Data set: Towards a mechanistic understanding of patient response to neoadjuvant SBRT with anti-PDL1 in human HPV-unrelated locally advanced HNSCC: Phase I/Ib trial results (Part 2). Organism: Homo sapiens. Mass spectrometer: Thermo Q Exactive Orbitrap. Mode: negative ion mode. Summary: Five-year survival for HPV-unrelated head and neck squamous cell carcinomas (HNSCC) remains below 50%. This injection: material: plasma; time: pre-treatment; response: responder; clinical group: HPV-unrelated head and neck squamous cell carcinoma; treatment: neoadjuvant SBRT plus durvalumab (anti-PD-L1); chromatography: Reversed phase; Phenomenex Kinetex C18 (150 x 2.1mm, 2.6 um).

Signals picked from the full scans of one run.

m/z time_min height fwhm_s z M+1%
662.963 0.72 3.5e4 3 - -
443.002 0.72 3.5e4 2 - -
389.030 0.72 3.4e4 4 - -
756.952 0.72 3.1e4 3 - -
282.958 0.72 3.0e4 4 - -
222.049 0.72 2.8e4 3 - -
282.976 0.72 2.8e4 2 - -
500.954 0.72 2.8e4 3 - -
428.987 0.72 2.6e4 2 - -
592.993 0.72 2.1e4 2 - -
320.997 0.73 5.7e4 4 - -
512.972 0.73 4.7e4 3 - -
783.026 0.73 4.4e4 2 - -
730.949 0.73 3.1e4 2 - -
214.004 0.73 2.7e4 6 - -
146.023 0.73 2.6e4 3 - -
742.936 0.73 1.9e4 2 - -
145.097 0.73 1.9e5 8 - -
740.979 0.73 1.4e5 3 1 24
754.995 0.73 1.2e5 4 1 24
334.950 0.73 1.2e5 4 - -
388.984 0.73 1.2e5 6 - -
374.969 0.73 1.1e5 4 - -
320.934 0.73 9.9e4 5 - -
252.947 0.73 9.2e4 5 - -
769.010 0.73 9.1e4 3 - -
442.956 0.73 9.1e4 4 - -
456.972 0.73 9.0e4 4 - -
538.975 0.73 8.4e4 4 - -
524.959 0.73 8.3e4 4 - -
808.966 0.73 8.2e4 2 - -
470.987 0.73 8.1e4 4 - -
822.982 0.73 8.0e4 2 - -
416.953 0.73 7.9e4 4 - -
377.007 0.73 7.6e4 4 - -
498.956 0.73 7.5e4 4 - -
402.938 0.73 7.3e4 4 - -
538.020 0.73 7.2e4 4 - -
362.992 0.73 7.0e4 5 - -
306.961 0.73 6.3e4 19 - -
606.962 0.73 6.1e4 3 - -
794.951 0.73 6.0e4 3 - -
484.940 0.73 5.9e4 4 - -
836.997 0.73 5.6e4 3 - -
552.990 0.73 5.5e4 4 - -
403.000 0.73 5.2e4 4 - -
293.012 0.73 5.1e4 4 - -
566.944 0.73 4.9e4 4 - -
199.069 0.73 4.9e4 6 - -
674.950 0.73 4.8e4 3 - -
470.925 0.73 4.8e4 5 - -
184.959 0.73 4.6e4 5 - -
552.928 0.73 4.5e4 4 - -
580.959 0.73 4.5e4 3 - -
688.965 0.73 4.5e4 3 - -
715.038 0.73 4.2e4 3 - -
890.970 0.73 4.1e4 2 - -
876.954 0.73 4.1e4 2 - -
227.101 0.73 4.1e4 4 - -
578.931 0.73 4.0e4 4 - -
288.988 0.73 3.8e4 10 - -
648.946 0.73 3.8e4 3 - -
660.934 0.73 3.8e4 2 - -
634.993 0.73 3.7e4 3 - -
904.984 0.73 3.5e4 2 - -
702.981 0.73 3.4e4 2 - -
766.917 0.73 3.0e4 3 - -
444.985 0.73 3.0e4 3 - -
538.912 0.73 2.8e4 4 - -
646.919 0.73 2.5e4 2 - -
113.992 0.73 2.4e4 4 - -
352.978 0.73 2.4e4 3 - -
109.985 0.73 2.3e4 6 - -
404.935 0.73 2.3e4 2 - -
918.999 0.73 2.3e4 2 - -
271.070 0.73 2.1e4 3 - -
467.941 0.73 2.0e4 2 - -
548.941 0.74 1.9e5 3 - -
187.006 0.74 1.7e5 5 - -
630.945 0.74 1.7e5 4 1 16
726.964 0.74 1.2e5 3 - -
712.948 0.74 1.1e5 3 - -
210.007 0.74 1.1e5 5 - -
306.981 0.74 8.3e4 4 - -
698.932 0.74 6.8e4 3 - -
592.946 0.74 6.5e4 4 - -
292.966 0.74 5.6e4 4 - -
780.935 0.74 4.9e4 2 - -
862.938 0.74 4.2e4 2 - -
336.947 0.74 4.1e4 5 - -
254.944 0.74 3.6e4 5 - -
456.909 0.74 3.0e4 4 - -
564.915 0.74 2.7e4 2 - -
299.006 0.74 2.6e4 5 - -
308.956 0.74 2.5e4 7 - -
848.921 0.74 2.5e4 2 - -
82.002 0.74 2.4e4 2 - -
281.073 0.74 2.4e4 3 - -
616.967 0.74 2.3e4 3 - -
630.983 0.74 2.2e4 2 - -
